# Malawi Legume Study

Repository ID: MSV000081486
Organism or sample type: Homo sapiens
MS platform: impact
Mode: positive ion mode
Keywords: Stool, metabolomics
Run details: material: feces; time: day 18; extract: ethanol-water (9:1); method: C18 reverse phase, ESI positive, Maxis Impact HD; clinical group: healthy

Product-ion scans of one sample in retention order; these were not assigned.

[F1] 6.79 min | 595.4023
335.1877 999
317.1792 445
336.1909 167
265.0137 117
318.1908 112
335.1267 69
593.3250 67
111.9492 64
279.1473 57
443.1492 54
574.5047 54
168.1182 51
191.1836 51
239.0916 51
358.2245 51
193.0912 49
577.8688 49
107.0672 46
560.2086 46
203.0612 43
592.5163 43
136.0742 41
140.0714 40
303.1204 40
455.1930 40
559.2467 40
284.1506 38
466.2503 38
407.8738 37
202.9992 35
539.2907 35
159.9983 34
339.2570 34
343.1714 34
220.0321 32
283.0217 31

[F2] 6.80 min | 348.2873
348.2845 999
151.0950 119
96.0436 73
234.1227 59
143.0806 57
297.1760 52
183.0654 48
202.8697 48
289.2654 38
136.0590 36
333.2600 36
199.0548 34
262.0521 34

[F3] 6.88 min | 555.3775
359.2079 999
119.0877 872
533.8582 872
553.1410 765
155.0134 702
255.2149 702
419.2550 680
213.9440 638
284.2927 638
239.0183 553
536.3408 531
490.8065 510
155.9834 468
284.7917 468
370.3334 468
548.2251 468
291.1600 425
353.1196 425
368.0205 425
383.2066 404
496.0294 404
487.3212 383
553.2604 383
158.0771 361
510.3058 361
521.4271 340
549.2846 340

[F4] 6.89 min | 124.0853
124.0869 999
97.0293 48
83.0608 46
107.0621 39
115.9610 35

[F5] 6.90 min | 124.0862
124.0868 999
82.9829 36

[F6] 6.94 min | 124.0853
124.0871 999
121.9708 44
96.0447 40
83.0632 38

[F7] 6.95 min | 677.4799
677.4809 999
538.5175 180
539.5269 153
317.0654 100
267.2134 83
537.5686 83
262.9319 75
279.1474 75
284.3000 73
484.7162 73
555.3057 73
642.3093 70
309.9017 68
536.4413 68
674.2563 68
447.2121 65
184.0788 63
255.2263 63
257.1399 58
613.0204 58
281.3062 55
326.3047 55
495.2179 55
576.9435 55
210.9622 53
630.3994 53
632.9830 53
285.3058 50
541.9460 50
120.9645 48
365.1405 48
469.1743 48
493.3897 48
536.5318 48
133.9648 45
270.1669 45

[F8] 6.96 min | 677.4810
677.4801 999
538.5207 642
539.5332 233
184.0763 152
538.4793 122
537.4877 101
536.5432 96
254.2548 83
222.9079 60
291.2252 58
503.1439 58
359.1713 56
540.2441 56
190.9212 53
301.9361 53
537.5331 53
284.2983 51
334.3208 51
391.8177 51
447.2333 51
455.2937 51
526.2811 51
596.9830 51
314.2715 49
351.2491 49
471.2775 49
537.3320 49
600.4833 49
634.0611 49
138.1296 47
308.2981 47
363.2168 47
538.0142 47
632.0070 47
652.9012 47
660.0790 47

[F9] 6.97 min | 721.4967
721.5032 999
279.2168 138
522.2663 121
213.1104 117
502.4953 107
80.9468 103
281.1694 103
447.2263 103
246.1266 100
453.1642 100
226.9230 90
265.7583 86
290.9474 83
519.1290 83
277.1433 72
494.3328 72
657.2985 72
705.4671 72
184.0548 69
312.2917 69
385.2650 69
510.8828 69
542.3412 69
719.2515 69
268.9742 65
239.2398 62
312.7609 62
582.5439 62
226.9545 59
124.9959 55
327.2177 55
338.1886 55
363.2198 55
565.5255 55

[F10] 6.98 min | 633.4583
633.4575 999
184.0731 62
404.9433 45
140.0668 43
247.2429 43
541.3991 43
259.1784 42
221.9154 40
424.3775 40
429.3192 39
120.9669 37
597.3581 37
277.2116 36
372.2086 36
248.9225 35
409.1298 35
437.2351 35
631.4280 35
177.1146 33
275.0995 33
320.1190 33
451.2184 33
311.2913 32
355.2813 32
424.2458 32
494.4885 32
472.4416 30
519.2700 30
610.9669 30
100.9502 29
150.9814 29
342.8039 29
615.0437 29
177.1648 27
264.2570 27
524.9519 27

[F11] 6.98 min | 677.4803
677.4762 999
538.5278 566
537.4934 280
501.7075 133
539.5187 123
675.2185 113
536.5381 107
545.2788 100
284.8481 97
537.5443 97
540.5194 97
97.1041 93
393.3044 93
632.2534 90
162.1130 87
185.0672 87
480.9552 87
520.5346 87
174.0022 83
254.8934 83
649.1801 83
298.3177 80
582.9149 80
614.2626 80
608.2357 77
671.8765 77
257.9265 73
674.5665 73
151.1487 70
205.0526 70
235.0144 70
435.2875 70
133.0807 67
621.2663 67
637.0355 67
339.1021 63

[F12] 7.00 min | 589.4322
589.4297 999
343.1616 145
409.3445 55
587.3252 46
373.2311 44
529.2751 44
184.0962 43
297.1601 43
203.0563 41
349.2116 41
89.0593 40
225.1369 40
587.2488 40
231.9924 38
131.9655 37
173.1183 37
226.9612 37
273.1651 37
275.2019 35
298.9638 35
452.1728 34
491.1627 34
489.1202 32
553.8673 32
301.1511 30
344.1707 30
508.2274 30
347.1751 29
150.0650 27
247.1709 27
317.2005 27
355.2926 27
222.9516 26
459.3468 26
526.1657 26

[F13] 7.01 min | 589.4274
589.4299 999
217.0795 35
180.1037 34
313.2845 33
117.9964 31
549.3986 28
215.0308 26
373.2051 26
467.2519 26
465.2265 24
519.2667 24
544.9716 24
409.0124 23
526.3029 23
169.0645 22
277.1674 22
369.2033 22
444.9536 22
547.0311 22
344.1577 21
188.1036 20
547.2003 20
587.3865 20
343.1273 19
266.2580 18
346.1961 18
393.2038 18
418.2828 18
426.4082 18
585.6354 18
174.8825 17
184.0802 17
194.9401 17
264.2490 17
371.2424 17

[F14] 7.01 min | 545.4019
545.4075 999
341.0950 97
483.1271 80
192.2464 70
442.2175 65
180.0159 63
543.3632 59
521.1532 57
130.0884 53
487.9463 53
187.1275 49
349.2378 49
487.2752 49
303.6686 46
374.2142 46
382.1751 46
175.1330 44
477.2249 44
146.9832 40
308.3327 40
489.1210 40
502.3080 40
159.9843 38
237.1457 38
381.2611 38
80.9479 36
302.2484 36
488.2892 36
403.2439 34

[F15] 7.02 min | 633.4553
633.4594 999
133.0867 156
494.4891 120
495.4898 120
232.1290 112
631.3417 109
631.3942 109
144.0783 97
199.0338 97
280.1627 85
458.3313 85
506.0929 85
630.3565 82
343.0328 79
551.3057 73
121.1021 71
166.0916 71
181.0831 71
301.1212 71
300.1422 68
160.9023 65
573.2767 62
615.4992 62
203.0185 59
306.9412 59
184.0592 56
221.1425 56
236.9219 56
511.2956 56
153.1265 53
165.9220 53
243.1738 53
349.1766 53
354.3370 53
407.2286 53
564.1376 53

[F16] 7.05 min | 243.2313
243.2346 999
222.1434 152
81.0629 143
97.1050 143
90.9798 139
157.1207 130
109.0849 126
99.1158 109
187.1759 109
153.1298 104
101.0569 96
145.1247 96
108.0901 91
241.2092 91
175.1510 78
189.1461 74
177.9818 70
205.1996 70

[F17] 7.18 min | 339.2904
337.1064 999
339.2935 648
337.1635 96
265.2566 74
97.1012 70
214.0986 65
109.1037 62
200.9505 62
112.9865 57
143.9673 57
280.1605 52
136.1161 50
170.1562 50
85.1054 48
181.0529 46
267.1869 46
81.0718 45
93.0727 45
187.0395 45
304.9009 45
153.0164 43
323.1917 41
164.1391 40
336.2831 40
111.0722 36
185.0543 36
313.1715 36
123.0610 34
153.1259 33
189.0046 33
112.1197 31
121.1008 31
265.2079 31
208.0951 29
292.2582 29
159.0306 28

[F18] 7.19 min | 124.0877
124.0881 999
123.0935 130
124.0558 53
123.0555 50
124.0409 50

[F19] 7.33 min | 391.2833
391.2828 999
147.1260 143
335.2644 113
331.1906 100
353.2915 78
345.1934 76
95.0839 70
122.0262 70
389.2514 70
332.9170 67
371.9408 67
111.0412 65
124.9981 65
211.0124 65
217.0762 65
158.9657 62
184.0727 57
205.1948 49
242.1509 46
317.2920 46
349.2483 46
356.7852 46

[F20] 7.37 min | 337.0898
110.0650 999
333.0072 637
319.2686 595
82.9447 552
231.0219 510
183.1095 446
335.1926 425
163.1428 383

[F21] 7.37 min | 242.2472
197.0052 999
184.0878 878
207.1027 787
233.1588 787
159.1674 635
119.0747 515

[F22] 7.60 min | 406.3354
406.3320 999
166.0836 168
289.0865 101
184.0730 94
340.2293 94
153.1593 84
281.7502 84
177.0834 80
103.0408 77
152.0470 77
317.2020 70
360.3407 70
135.1174 67
306.2985 64
330.1852 64
151.0767 60
404.3664 60
163.1472 57
249.0764 57
218.9524 54
339.2195 54

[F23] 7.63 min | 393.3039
393.3046 999
327.2268 155
391.2772 128
195.1234 88
355.1086 83
147.1152 76
359.2758 74
391.3238 71
378.3285 69
155.0096 67
391.2432 55
209.1170 52
217.0546 50
138.0919 48
353.2879 45
373.2596 43
386.4214 43
391.4019 40

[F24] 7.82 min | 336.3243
128.1160 999
139.0884 901
198.1861 803
301.2950 725
260.1104 627
209.0767 607
98.9771 588
320.3075 529
123.0928 509
123.1167 509
184.0699 509
203.0292 509
334.1742 509
170.9317 470
319.2459 470
84.0446 450
319.2800 450
111.1186 431
121.0731 431
195.0122 431
302.2959 411
315.1151 411
334.4162 411
162.8983 392
202.8959 392
135.0062 372
181.1585 372
334.2522 372
115.0845 353
313.8279 353
318.2718 333
131.0514 313
135.1146 313
334.1462 313

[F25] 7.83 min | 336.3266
319.2959 999
301.2890 914
126.9632 701
320.3016 659
156.1441 595
238.2169 552
80.9424 531
182.8848 510
83.0870 488
121.0751 488
99.0805 467
267.2499 467
308.9009 467
91.0535 446
135.0048 446
162.8930 446
294.2638 446
319.1581 382
226.1994 361
123.1143 340
218.1275 340
299.9024 340

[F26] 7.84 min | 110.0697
106.0158 999
97.0098 932
110.0724 559
88.0037 420
96.0098 226
98.0058 186
107.0190 180

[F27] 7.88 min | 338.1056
338.1065 999
81.0690 156
164.0951 152
322.3211 148
336.2605 130
272.8832 117
183.8559 100
153.0188 96
322.1772 87
336.1190 87
218.9048 74
82.9449 70

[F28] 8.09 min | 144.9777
121.9651 999
131.9605 127
130.0268 57
104.0424 52
135.9676 52
119.9692 47
124.0123 44
117.9834 41

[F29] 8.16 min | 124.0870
124.0868 999
83.0586 29
115.9638 26
107.0634 14

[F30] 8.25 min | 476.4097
476.4123 999
285.7693 105
289.0378 105
317.2010 105
262.2493 99
137.0389 95
330.0337 95
363.8906 92
376.2145 92
211.0950 89
473.3331 89
405.7476 85
193.8949 79
365.1476 79
433.8268 79
101.0585 76
140.9597 76
200.9478 76
202.8978 76
208.9569 76
190.9026 72
280.1364 72
397.1417 72
274.8778 69
382.7620 69
333.0790 66
421.2504 62
337.1022 59
87.9762 56
234.0739 56
474.0597 56
324.7862 53
470.2848 53

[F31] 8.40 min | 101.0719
101.0710 999
98.0092 168

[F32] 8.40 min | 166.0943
166.0974 999
124.0863 682
149.0794 151
125.0878 144
142.9639 71
84.0647 63
123.0754 63

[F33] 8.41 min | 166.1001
166.0980 999
124.0853 676
149.0774 131
148.0784 76
157.0561 62
121.9701 57
125.0713 57
121.0665 50
147.0905 48
125.0445 40

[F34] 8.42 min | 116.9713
74.9377 999
76.9352 500

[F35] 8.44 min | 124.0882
124.0867 999
83.0606 17
107.0604 6
111.0544 5
115.9643 5
116.9705 5

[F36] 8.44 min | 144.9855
121.9657 999
144.9821 441
131.9598 168
123.9641 105
95.1043 69
104.0456 34
132.0708 30
103.9551 29
143.0609 29

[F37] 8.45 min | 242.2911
226.1763 999
116.9668 693
207.9948 449
178.9615 428
200.0628 326

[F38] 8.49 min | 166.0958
166.0967 999
124.0867 353
148.0909 152
125.0781 118
88.0449 88
151.0102 78
149.0785 40
137.0795 36

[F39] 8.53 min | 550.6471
298.3449 999
282.2846 341
547.4903 271
95.0857 266
482.7051 243
214.1335 219
312.2020 219
379.7486 219
297.3366 214
80.9519 208
216.9184 202
324.2843 196
548.3984 191
271.1332 185
244.1322 173
280.2621 173
247.2355 167
115.0760 162
206.1061 162
529.5590 156
99.0824 150
137.0976 150
145.0829 150
175.1253 139
235.1556 139
402.7456 139
535.5214 139
347.1624 133
434.3838 133

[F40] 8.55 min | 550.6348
550.6287 999
298.3490 125
190.9016 32
432.7556 30
296.3340 26
296.2546 24
273.1900 23
282.2845 22
327.1654 21
284.8055 20
547.5049 20
300.3574 19
283.2924 18
459.2392 18
548.3056 18
117.0907 17
282.1619 17
410.2132 17
184.8925 16
371.2394 15
496.1612 15
125.1250 14
173.1313 14
183.2132 14
279.1508 14
501.3189 14
537.4216 14
547.3867 14
148.0556 13
175.0339 13
548.5399 13
